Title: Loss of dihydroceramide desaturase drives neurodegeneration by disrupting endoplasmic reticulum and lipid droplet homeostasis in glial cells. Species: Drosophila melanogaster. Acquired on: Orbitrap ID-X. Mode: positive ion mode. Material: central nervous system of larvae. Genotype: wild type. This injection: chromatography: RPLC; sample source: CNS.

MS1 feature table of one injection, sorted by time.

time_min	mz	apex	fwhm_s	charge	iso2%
14.11	753.022	2.5e4	4	-	-
14.12	837.498	1.2e5	6	1	13
14.12	951.469	5.2e4	8	1	-
14.12	906.502	3.8e4	6	1	-
14.12	831.659	3.2e4	6	1	-
14.12	1170.393	2.8e4	7	1	-
14.12	972.448	8.2e4	7	1	-
14.12	944.450	3.8e4	6	-	-
14.12	966.432	3.1e4	9	-	-
14.12	810.479	2.8e4	8	1	-
14.12	333.335	2.5e4	565	-	-
14.14	950.466	1.2e5	9	-	-
14.14	650.481	2.5e4	5	-	-
14.14	756.478	4.1e4	7	1	-
14.15	677.522	4.7e4	6	-	-
14.16	226.180	2.6e4	76	-	-
14.17	661.482	8.3e4	5	1	-
14.17	647.466	7.4e4	5	1	-
14.18	676.518	1.0e5	5	-	-
14.18	554.442	1.8e5	6	1	-
14.20	751.619	9.3e4	7	1	14
14.20	782.471	4.9e4	6	1	-
14.20	958.434	3.0e4	5	1	-
14.20	760.489	1.3e5	6	1	14
14.21	768.554	3.7e4	9	-	-
14.21	936.452	3.5e4	6	1	-
14.25	808.261	3.4e4	5	-	-
14.26	685.461	3.8e4	7	1	-
14.26	817.259	4.4e4	6	1	-
14.27	807.262	7.6e4	6	-	-
14.27	665.485	3.6e4	5	-	-
14.28	684.457	9.2e4	7	-	-
14.28	672.541	4.1e4	5	1	-
14.28	706.439	3.9e4	6	1	-
14.28	521.456	2.7e4	7	1	-
14.28	860.421	2.7e4	7	1	-
14.28	936.653	2.6e4	5	-	-
14.29	636.450	2.7e4	5	1	-
14.30	873.482	4.0e4	6	-	-
14.30	879.497	1.5e5	6	1	13
